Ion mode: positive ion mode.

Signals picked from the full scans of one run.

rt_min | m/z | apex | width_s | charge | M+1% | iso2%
14.97 | 512.522 | 1.2e1 | 6 | - | - | -
14.97 | 536.185 | 7.1e0 | 7 | - | - | -
14.98 | 141.959 | 3.2e1 | 3 | - | - | -
14.98 | 454.417 | 2.2e1 | 5 | - | - | -
14.98 | 532.496 | 2.1e1 | 4 | - | - | -
14.98 | 399.388 | 2.0e1 | 3 | - | - | -
14.98 | 578.569 | 1.2e1 | 4 | - | - | -
14.98 | 618.595 | 1.1e1 | 2 | - | - | -
14.98 | 102.506 | 1.1e1 | 4 | - | - | -
14.98 | 242.890 | 9.1e0 | 5 | - | - | -
14.99 | 314.280 | 3.0e1 | 14 | - | - | -
14.99 | 543.205 | 2.9e1 | 10 | - | - | -
14.99 | 338.343 | 2.3e1 | 8 | - | - | -
14.99 | 125.973 | 1.2e1 | 5 | - | - | -
14.99 | 413.332 | 8.2e0 | 3 | - | - | -
14.99 | 376.322 | 3.6e1 | 4 | - | - | -
14.99 | 149.026 | 1.1e1 | 7 | - | - | -
15.00 | 245.883 | 4.8e1 | 8 | - | - | -
15.00 | 467.280 | 2.9e1 | 5 | - | - | -
15.00 | 146.978 | 1.6e1 | 6 | - | - | -
15.01 | 355.340 | 1.7e1 | 4 | - | - | -
15.01 | 593.595 | 8.2e0 | 5 | - | - | -
15.01 | 292.618 | 8.1e0 | 4 | - | - | -
15.01 | 466.437 | 7.1e0 | 3 | - | - | -
15.02 | 300.983 | 9.1e0 | 4 | - | - | -
15.03 | 145.958 | 4.7e1 | 4 | - | - | -
15.03 | 505.248 | 2.7e1 | 3 | - | - | -
15.03 | 244.880 | 1.9e1 | 3 | - | - | -
15.03 | 183.966 | 1.6e1 | 5 | - | - | -
15.04 | 543.213 | 3.2e1 | 3 | - | - | -
15.04 | 286.907 | 2.6e1 | 3 | - | - | -
15.04 | 102.133 | 1.3e1 | 13 | - | - | -
15.04 | 608.604 | 1.8e1 | 6 | - | - | -
15.04 | 568.576 | 1.6e1 | 5 | - | - | -
15.06 | 580.225 | 2.1e1 | 3 | - | - | -
15.06 | 102.129 | 1.2e1 | 5 | - | - | -
15.06 | 606.590 | 1.2e1 | 6 | - | - | -
15.06 | 638.322 | 7.1e0 | 4 | - | - | -
15.07 | 338.349 | 2.2e1 | 4 | - | - | -
15.07 | 256.925 | 2.1e1 | 4 | - | - | -
15.07 | 566.577 | 1.7e1 | 5 | - | - | -
15.07 | 101.963 | 9.7e0 | 2 | - | - | -
15.08 | 354.941 | 1.5e1 | 4 | - | - | -
15.08 | 125.970 | 1.4e1 | 10 | - | - | -
15.09 | 485.288 | 2.2e1 | 5 | - | - | -
15.09 | 509.494 | 1.3e1 | 6 | - | - | -
15.09 | 295.900 | 1.1e1 | 4 | - | - | -
15.10 | 550.539 | 2.1e1 | 4 | - | - | -
15.10 | 576.547 | 1.8e1 | 5 | - | - | -
15.10 | 662.661 | 1.5e1 | 5 | - | - | -
15.10 | 546.498 | 1.4e1 | 3 | - | - | -
15.10 | 131.532 | 1.1e1 | 3 | - | - | -
15.10 | 157.082 | 7.1e0 | 5 | - | - | -
15.10 | 111.649 | 6.4e0 | 4 | - | - | -
15.10 | 453.782 | 2.8e1 | 8 | - | - | -
15.10 | 137.968 | 2.2e1 | 6 | - | - | -
15.10 | 564.558 | 2.0e1 | 7 | - | - | -
15.10 | 100.959 | 1.9e1 | 4 | - | - | -
15.10 | 505.265 | 1.8e1 | 3 | - | - | -
15.10 | 582.600 | 1.6e1 | 4 | - | - | -
15.10 | 579.570 | 1.5e1 | 6 | - | - | -
15.10 | 591.569 | 1.1e1 | 8 | - | - | -
15.10 | 283.285 | 1.0e1 | 3 | - | - | -
15.11 | 309.297 | 2.2e1 | 4 | - | - | -
15.12 | 245.883 | 5.0e1 | 5 | - | - | -
15.12 | 113.969 | 3.2e1 | 11 | - | - | -
15.12 | 561.512 | 8.1e0 | 4 | - | - | -
15.13 | 183.961 | 1.6e1 | 6 | - | - | -
15.14 | 286.911 | 3.1e1 | 5 | - | - | -
15.14 | 578.567 | 1.9e1 | 8 | - | - | -
15.14 | 451.808 | 1.1e1 | 3 | - | - | -
15.15 | 145.958 | 4.4e1 | 32 | - | - | -
15.15 | 165.992 | 4.3e1 | 16 | - | - | -
15.15 | 313.910 | 2.8e1 | 18 | - | - | -
15.15 | 117.965 | 2.3e1 | 8 | - | - | -
15.15 | 465.276 | 1.5e1 | 8 | 1 | 47 | -
15.15 | 607.613 | 1.3e1 | 6 | - | - | -
15.15 | 195.989 | 8.1e0 | 2 | - | - | -
15.15 | 606.591 | 2.2e1 | 8 | - | - | -
15.15 | 381.204 | 1.6e1 | 7 | - | - | -
15.15 | 154.969 | 1.6e1 | 7 | - | - | -
15.15 | 682.153 | 1.2e1 | 5 | - | - | -
15.16 | 110.019 | 5.1e1 | 11 | - | - | -
15.16 | 101.509 | 4.4e1 | 38 | - | - | -
15.16 | 620.607 | 1.8e1 | 6 | - | - | -
15.16 | 112.964 | 1.5e1 | 5 | - | - | -
15.17 | 494.812 | 3.5e1 | 12 | - | - | -
15.17 | 594.598 | 1.6e1 | 8 | - | - | -
15.17 | 109.517 | 1.2e1 | 7 | - | - | -
15.18 | 142.988 | 4.2e1 | 5 | - | - | -
15.18 | 138.981 | 3.4e1 | 10 | - | - | -
15.18 | 369.306 | 1.6e1 | 4 | - | - | -
15.18 | 602.560 | 1.2e1 | 6 | - | - | -
15.19 | 103.959 | 2.0e1 | 9 | - | - | -
15.19 | 562.536 | 1.7e1 | 4 | - | - | -
15.19 | 604.595 | 1.3e1 | 5 | - | - | -
15.19 | 616.581 | 1.1e1 | 6 | - | - | -
15.20 | 286.914 | 3.0e1 | 11 | - | - | -
15.20 | 163.987 | 1.4e1 | 2 | - | - | -
15.20 | 285.907 | 1.3e1 | 5 | - | - | -
15.20 | 102.009 | 9.7e0 | 3 | - | - | -
15.20 | 149.025 | 8.1e0 | 5 | - | - | -
15.21 | 302.897 | 2.4e1 | 10 | - | - | -
15.21 | 632.607 | 1.9e1 | 8 | - | - | -
15.21 | 506.469 | 1.6e1 | 4 | - | - | -
15.21 | 577.558 | 1.2e1 | 9 | - | - | -
15.21 | 338.349 | 3.0e1 | 6 | - | - | -
15.21 | 578.561 | 2.2e1 | 3 | - | - | -
15.21 | 564.554 | 1.9e1 | 4 | - | - | -
15.21 | 188.976 | 7.1e0 | 5 | - | - | -
15.22 | 534.511 | 3.2e1 | 13 | 1 | 50 | -
15.22 | 554.574 | 1.8e1 | 6 | - | - | -
15.22 | 482.481 | 1.5e1 | 6 | - | - | -
15.22 | 182.189 | 1.5e1 | 8 | - | - | -
15.23 | 589.563 | 1.4e1 | 4 | - | - | -
15.23 | 927.233 | 1.3e1 | 9 | - | - | -
15.23 | 389.817 | 8.1e0 | 5 | - | - | -
15.25 | 589.251 | 2.7e1 | 5 | - | - | -
15.25 | 580.222 | 2.1e1 | 7 | - | - | -
15.25 | 624.620 | 1.5e1 | 5 | - | - | -
15.25 | 505.262 | 1.4e1 | 5 | - | - | -
15.25 | 716.197 | 8.1e0 | 6 | - | - | -
15.26 | 620.620 | 1.9e1 | 9 | - | - | -
15.26 | 111.279 | 1.6e1 | 19 | - | - | -
15.26 | 646.621 | 1.5e1 | 5 | - | - | -
15.26 | 112.081 | 9.7e0 | 5 | - | - | -
15.26 | 136.026 | 9.1e0 | 7 | - | - | -
15.26 | 541.207 | 4.3e1 | 3 | - | - | -
15.26 | 520.510 | 2.1e1 | 5 | - | - | -
15.26 | 648.659 | 1.8e1 | 6 | - | - | -
15.26 | 584.488 | 1.4e1 | 4 | - | - | -
15.26 | 109.521 | 1.3e1 | 5 | - | - | -
15.26 | 662.640 | 1.0e1 | 3 | - | - | -
15.27 | 245.883 | 4.8e1 | 7 | - | - | -
15.27 | 592.269 | 3.4e1 | 8 | - | - | -
15.27 | 608.612 | 2.9e1 | 4 | - | - | -
15.27 | 546.496 | 2.3e1 | 6 | - | - | -
15.27 | 494.479 | 2.0e1 | 10 | - | - | -
15.27 | 602.567 | 1.8e1 | 4 | - | - | -
15.27 | 124.965 | 1.6e1 | 4 | - | - | -
15.27 | 182.198 | 1.4e1 | 3 | - | - | -
15.27 | 927.254 | 1.2e1 | 4 | - | - | -
15.27 | 295.890 | 7.1e0 | 7 | - | - | -
15.29 | 524.517 | 3.0e1 | 10 | - | - | -
15.29 | 505.256 | 1.7e1 | 5 | - | - | -
15.29 | 101.966 | 1.7e1 | 6 | - | - | -
15.29 | 532.494 | 1.2e1 | 5 | - | - | -
15.29 | 111.327 | 9.0e0 | 5 | - | - | -
15.30 | 142.992 | 4.6e1 | 35 | - | - | -
15.30 | 622.653 | 2.1e1 | 4 | - | - | -
15.30 | 715.195 | 1.5e1 | 6 | - | - | -
15.30 | 102.509 | 1.0e1 | 5 | - | - | -
15.31 | 165.993 | 4.0e1 | 10 | - | - | -
15.31 | 560.133 | 2.9e1 | 4 | - | - | -
15.32 | 594.594 | 2.4e1 | 9 | - | - | -
15.32 | 588.549 | 1.9e1 | 7 | - | - | -
15.32 | 658.639 | 1.5e1 | 9 | - | - | -
15.32 | 102.133 | 1.5e1 | 7 | - | - | -
15.32 | 185.991 | 1.1e1 | 4 | - | - | -
15.32 | 704.688 | 8.1e0 | 5 | - | - | -
15.32 | 928.245 | 7.1e0 | 3 | - | - | -
15.32 | 145.960 | 3.5e1 | 5 | - | - | -
15.32 | 552.551 | 2.9e1 | 7 | - | - | -
15.32 | 338.339 | 2.8e1 | 5 | - | - | -
15.32 | 137.970 | 1.9e1 | 4 | - | - | -
15.32 | 554.574 | 1.8e1 | 4 | - | - | -
15.32 | 618.584 | 1.7e1 | 5 | - | - | -
15.32 | 639.176 | 1.3e1 | 6 | - | - | -
15.32 | 304.896 | 1.2e1 | 4 | - | - | -
15.33 | 124.965 | 1.5e1 | 4 | - | - | -
15.33 | 567.561 | 1.4e1 | 4 | - | - | -
15.34 | 101.010 | 3.7e1 | 31 | - | - | -
15.34 | 606.611 | 2.2e1 | 6 | - | - | -
15.35 | 256.917 | 3.4e1 | 3 | - | - | -
15.35 | 550.535 | 2.9e1 | 9 | - | - | -
15.35 | 117.964 | 2.4e1 | 9 | - | - | -
15.35 | 140.964 | 2.3e1 | 3 | - | - | -
15.35 | 163.997 | 9.1e0 | 4 | - | - | -
15.36 | 568.574 | 2.4e1 | 11 | - | - | -
15.36 | 183.970 | 1.8e1 | 5 | - | - | -
15.36 | 465.274 | 1.2e1 | 5 | - | - | -
15.37 | 576.552 | 2.8e1 | 7 | - | - | -
15.37 | 590.565 | 2.2e1 | 6 | - | - | -
15.37 | 534.502 | 2.2e1 | 6 | - | - | -
15.37 | 427.303 | 1.4e1 | 10 | - | - | -
15.37 | 514.536 | 1.0e1 | 4 | - | - | -
15.37 | 538.539 | 2.7e1 | 5 | - | - | -
15.37 | 541.211 | 2.4e1 | 6 | - | - | -
15.37 | 586.540 | 2.1e1 | 3 | - | - | -
15.37 | 518.466 | 1.0e1 | 3 | - | - | -
15.38 | 560.525 | 2.1e1 | 15 | - | - | -
15.38 | 102.511 | 1.1e1 | 7 | - | - | -
15.38 | 569.576 | 1.1e1 | 5 | - | - | -
15.38 | 545.505 | 9.1e0 | 5 | - | - | -
15.38 | 128.955 | 8.1e0 | 5 | - | - | -
15.39 | 284.913 | 4.5e1 | 9 | - | - | -
15.39 | 578.569 | 2.5e1 | 8 | - | - | -
15.39 | 313.912 | 2.5e1 | 7 | - | - | -
15.39 | 109.519 | 1.0e1 | 6 | - | - | -
15.40 | 317.287 | 3.3e1 | 4 | - | - | -
15.40 | 496.484 | 3.3e1 | 6 | - | - | -
15.40 | 354.928 | 1.8e1 | 6 | - | - | -
15.41 | 138.980 | 3.0e1 | 11 | - | - | -
15.41 | 506.476 | 1.7e1 | 3 | - | - | -
15.41 | 664.664 | 1.4e1 | 5 | - | - | -
15.42 | 566.574 | 3.2e1 | 7 | - | - | -
15.42 | 101.012 | 2.9e1 | 6 | - | - | -
15.42 | 634.641 | 2.5e1 | 6 | - | - | -
15.42 | 666.601 | 1.1e1 | 4 | - | - | -
15.43 | 245.880 | 4.4e1 | 5 | - | - | -
15.43 | 369.297 | 2.5e1 | 3 | - | - | -
15.43 | 482.483 | 2.1e1 | 4 | - | - | -
15.43 | 137.971 | 1.8e1 | 5 | - | - | -
15.43 | 113.517 | 1.5e1 | 13 | - | - | -
15.43 | 131.530 | 9.0e0 | 3 | - | - | -
15.43 | 520.485 | 3.0e1 | 8 | - | - | -
15.43 | 577.575 | 2.0e1 | 4 | - | - | -
15.43 | 158.956 | 1.0e1 | 5 | - | - | -
15.43 | 603.572 | 8.3e0 | 5 | - | - | -
15.43 | 493.473 | 7.1e0 | 4 | - | - | -
15.44 | 526.531 | 2.8e1 | 10 | - | - | -
15.44 | 671.630 | 7.1e0 | 5 | - | - | -
15.44 | 530.464 | 7.1e0 | 3 | - | - | -
15.45 | 100.080 | 1.1e1 | 4 | - | - | -
15.46 | 566.564 | 3.6e1 | 4 | - | - | -
15.46 | 562.540 | 3.2e1 | 9 | - | - | -
15.46 | 113.965 | 2.6e1 | 5 | - | - | -
15.46 | 624.643 | 1.9e1 | 6 | - | - | -
15.46 | 178.992 | 1.0e1 | 3 | - | - | -
15.47 | 548.512 | 2.5e1 | 9 | - | - | -
15.47 | 632.609 | 2.4e1 | 5 | - | - | -
15.47 | 100.960 | 2.1e1 | 13 | - | - | -
15.47 | 616.574 | 1.9e1 | 7 | - | - | -
15.47 | 539.531 | 1.6e1 | 4 | - | - | -
15.47 | 167.994 | 9.1e0 | 5 | - | - | -
15.47 | 303.918 | 7.9e0 | 7 | - | - | -
15.48 | 548.524 | 2.8e1 | 12 | - | - | -
15.48 | 183.964 | 1.8e1 | 7 | - | - | -
15.48 | 525.529 | 1.6e1 | 3 | - | - | -
15.48 | 609.613 | 1.6e1 | 6 | - | - | -
15.48 | 605.604 | 1.3e1 | 5 | - | - | -
15.48 | 399.308 | 1.0e1 | 3 | - | - | -
15.48 | 125.973 | 9.7e0 | 7 | - | - | -
15.48 | 507.269 | 3.1e1 | 3 | - | - | -
15.48 | 544.482 | 1.2e1 | 5 | - | - | -
15.48 | 402.848 | 9.1e0 | 3 | - | - | -
15.49 | 141.961 | 5.3e1 | 6 | - | - | -
15.49 | 644.609 | 1.6e1 | 11 | - | - | -
15.49 | 715.191 | 1.6e1 | 4 | - | - | -
15.49 | 569.592 | 1.0e1 | 6 | - | - | -
15.50 | 165.997 | 3.0e1 | 3 | - | - | -
15.50 | 335.316 | 2.6e1 | 5 | - | - | -
15.50 | 618.595 | 1.9e1 | 5 | - | - | -
15.50 | 549.529 | 1.4e1 | 3 | - | - | -
15.50 | 690.688 | 1.3e1 | 3 | - | - | -
15.50 | 674.669 | 1.1e1 | 4 | - | - | -
15.51 | 508.491 | 2.7e1 | 3 | - | - | -
15.51 | 582.597 | 2.3e1 | 11 | - | - | -
15.51 | 273.171 | 1.7e1 | 5 | - | - | -
15.51 | 100.955 | 1.3e1 | 6 | - | - | -
15.51 | 101.964 | 1.1e1 | 8 | - | - | -
15.51 | 182.182 | 8.1e0 | 7 | - | - | -
15.52 | 564.545 | 3.3e1 | 8 | - | - | -
15.52 | 241.889 | 2.3e1 | 5 | - | - | -
15.52 | 591.578 | 1.6e1 | 10 | - | - | -
15.52 | 113.519 | 1.4e1 | 10 | - | - | -
15.52 | 149.023 | 1.0e1 | 3 | - | - | -
15.53 | 636.647 | 1.8e1 | 3 | - | - | -
15.53 | 365.112 | 1.2e1 | 4 | - | - | -
15.53 | 178.996 | 1.2e1 | 4 | - | - | -
15.53 | 504.468 | 1.0e1 | 3 | - | - | -
15.54 | 245.885 | 3.9e1 | 23 | - | - | -
15.54 | 286.911 | 3.0e1 | 4 | - | - | -
15.54 | 620.613 | 2.5e1 | 4 | - | - | -
15.54 | 551.548 | 1.8e1 | 5 | - | - | -
15.54 | 240.895 | 1.1e1 | 5 | - | - | -
15.54 | 105.958 | 1.0e1 | 4 | - | - | -
15.54 | 646.634 | 1.7e1 | 4 | - | - | -
15.54 | 103.960 | 1.7e1 | 12 | - | - | -
15.54 | 337.273 | 1.4e1 | 4 | - | - | -
15.55 | 540.548 | 3.0e1 | 12 | - | - | -
15.55 | 110.022 | 2.9e1 | 6 | - | - | -
15.55 | 480.455 | 1.6e1 | 7 | - | - | -
15.56 | 140.998 | 5.4e1 | 6 | - | - | -
15.56 | 137.967 | 2.8e1 | 6 | - | - | -
15.56 | 580.596 | 2.8e1 | 5 | - | - | -
15.56 | 525.523 | 1.5e1 | 6 | - | - | -
15.56 | 513.532 | 8.1e0 | 4 | - | - | -
15.57 | 110.020 | 3.7e1 | 23 | - | - | -
15.57 | 622.632 | 3.1e1 | 4 | - | - | -
15.58 | 564.558 | 3.3e1 | 7 | - | - | -
15.58 | 101.011 | 3.2e1 | 7 | - | - | -
15.58 | 590.574 | 2.7e1 | 4 | - | - | -
15.58 | 634.628 | 2.1e1 | 4 | - | - | -
15.58 | 302.905 | 2.0e1 | 5 | - | - | -
15.58 | 496.296 | 1.6e1 | 5 | - | - | -
15.58 | 100.959 | 1.5e1 | 7 | - | - | -
15.59 | 664.657 | 1.9e1 | 8 | - | - | -
15.59 | 584.506 | 1.4e1 | 4 | - | - | -
15.59 | 639.160 | 1.0e1 | 5 | - | - | -
15.59 | 536.524 | 3.6e1 | 32 | - | - | -
15.59 | 138.979 | 2.9e1 | 7 | - | - | -
15.59 | 650.665 | 2.1e1 | 7 | - | - | -
15.59 | 532.481 | 2.0e1 | 3 | - | - | -
15.59 | 103.956 | 1.7e1 | 4 | - | - | -
15.59 | 570.481 | 1.3e1 | 3 | - | - | -
15.60 | 526.527 | 3.4e1 | 4 | - | - | -
15.60 | 592.585 | 3.1e1 | 4 | - | - | -
15.60 | 590.554 | 2.9e1 | 4 | - | - | -
15.60 | 628.587 | 2.5e1 | 3 | - | - | -
15.60 | 273.167 | 1.0e1 | 4 | - | - | -
15.60 | 125.976 | 9.5e0 | 4 | - | - | -
15.61 | 384.349 | 4.3e1 | 5 | - | - | -
15.61 | 538.538 | 4.0e1 | 7 | - | - | -
15.61 | 596.619 | 2.7e1 | 4 | - | - | -
15.61 | 140.962 | 1.8e1 | 6 | - | - | -
15.61 | 170.104 | 1.0e1 | 4 | - | - | -
15.62 | 186.983 | 4.5e1 | 7 | 1 | 18 | -
15.62 | 578.554 | 3.4e1 | 4 | - | - | -
15.62 | 581.589 | 2.0e1 | 8 | - | - | -
15.62 | 313.903 | 1.6e1 | 4 | - | - | -
15.62 | 183.970 | 1.6e1 | 3 | - | - | -
15.62 | 666.583 | 8.3e0 | 4 | - | - | -
15.63 | 510.509 | 2.5e1 | 5 | - | - | -
15.63 | 636.644 | 2.4e1 | 4 | - | - | -
15.63 | 600.554 | 1.4e1 | 4 | - | - | -
15.63 | 700.653 | 1.1e1 | 5 | - | - | -
15.63 | 637.292 | 7.7e0 | 3 | - | - | -
15.64 | 158.966 | 1.8e1 | 5 | - | - | -
15.64 | 607.602 | 1.3e1 | 8 | - | - | -
15.64 | 365.110 | 1.3e1 | 3 | - | - | -
15.65 | 594.602 | 3.5e1 | 13 | - | - | -
15.65 | 512.524 | 2.7e1 | 6 | - | - | -
15.65 | 648.647 | 2.0e1 | 4 | - | - | -
15.65 | 525.532 | 1.8e1 | 4 | - | - | -
15.65 | 147.933 | 6.8e0 | 5 | - | - | -
15.65 | 339.353 | 5.2e1 | 7 | - | - | -
15.65 | 550.540 | 3.6e1 | 12 | - | - | -
15.65 | 562.529 | 3.2e1 | 3 | - | - | -
15.65 | 568.580 | 3.1e1 | 5 | - | - | -
15.65 | 624.636 | 2.2e1 | 6 | - | - | -
15.65 | 523.503 | 1.7e1 | 10 | - | - | -
15.65 | 551.533 | 1.6e1 | 5 | - | - | -
15.65 | 178.993 | 1.0e1 | 7 | - | - | -
15.66 | 596.613 | 3.1e1 | 4 | - | - | -
15.66 | 574.540 | 3.0e1 | 6 | - | - | -
15.66 | 146.981 | 2.6e1 | 8 | - | - | -
15.66 | 520.496 | 1.9e1 | 4 | - | - | -
15.66 | 113.965 | 1.7e1 | 9 | - | - | -
15.66 | 691.702 | 8.1e0 | 3 | - | - | -
15.67 | 582.589 | 2.5e1 | 5 | - | - | -
15.67 | 632.617 | 2.3e1 | 7 | - | - | -
15.67 | 103.959 | 1.9e1 | 10 | - | - | -
15.67 | 593.596 | 1.8e1 | 6 | - | - | -
15.67 | 495.479 | 1.2e1 | 5 | - | - | -
15.67 | 471.253 | 1.2e1 | 5 | - | - | -
15.67 | 101.966 | 1.0e1 | 10 | - | - | -
15.68 | 186.979 | 4.3e1 | 4 | - | - | -
15.68 | 564.549 | 4.2e1 | 4 | - | - | -
15.68 | 534.510 | 2.7e1 | 6 | - | - | -
15.68 | 407.342 | 2.6e1 | 4 | - | - | -
15.68 | 715.206 | 2.0e1 | 10 | - | - | -
15.68 | 102.130 | 1.8e1 | 3 | - | - | -
15.68 | 137.966 | 1.2e1 | 4 | - | - | -
15.68 | 706.718 | 9.9e0 | 4 | - | - | -
15.69 | 145.954 | 3.5e1 | 10 | - | - | -
15.69 | 684.636 | 8.1e0 | 4 | - | - | -
15.70 | 510.496 | 2.5e1 | 2 | - | - | -
15.70 | 224.991 | 1.5e1 | 6 | - | - | -
15.70 | 102.513 | 9.1e0 | 4 | - | - | -
15.70 | 100.015 | 4.2e1 | 5 | - | - | -
15.70 | 284.914 | 3.8e1 | 9 | - | - | -
15.70 | 142.989 | 2.4e1 | 9 | - | - | -
15.70 | 622.616 | 2.3e1 | 4 | - | - | -
15.70 | 520.484 | 2.1e1 | 4 | - | - | -
15.70 | 182.194 | 1.8e1 | 3 | - | - | -
15.70 | 167.987 | 1.6e1 | 6 | - | - | -
15.70 | 105.961 | 1.4e1 | 3 | - | - | -
15.70 | 117.960 | 1.3e1 | 6 | - | - | -
15.70 | 246.880 | 1.0e1 | 4 | - | - | -
15.71 | 580.586 | 3.9e1 | 12 | - | - | -
15.71 | 606.605 | 3.5e1 | 4 | - | - | -
15.71 | 146.984 | 3.0e1 | 19 | - | - | -
15.71 | 567.571 | 2.3e1 | 9 | - | - | -
15.71 | 365.275 | 2.3e1 | 6 | - | - | -
15.71 | 616.589 | 2.2e1 | 6 | - | - | -
15.71 | 628.579 | 1.8e1 | 9 | - | - | -
15.71 | 527.537 | 1.4e1 | 6 | - | - | -
15.71 | 686.655 | 1.2e1 | 3 | - | - | -
15.71 | 185.994 | 1.2e1 | 4 | - | - | -
15.72 | 554.564 | 3.5e1 | 6 | - | - | -
15.72 | 548.528 | 3.2e1 | 4 | - | - | -
15.72 | 602.560 | 2.3e1 | 4 | - | - | -
15.72 | 586.542 | 2.1e1 | 3 | - | - | -
15.72 | 630.603 | 1.6e1 | 4 | - | - | -
15.72 | 569.581 | 1.6e1 | 4 | - | - | -
15.72 | 647.638 | 1.5e1 | 4 | - | - | -
15.72 | 704.709 | 7.7e0 | 3 | - | - | -
15.73 | 564.553 | 4.5e1 | 6 | - | - | -
15.73 | 284.919 | 3.9e1 | 4 | - | - | -
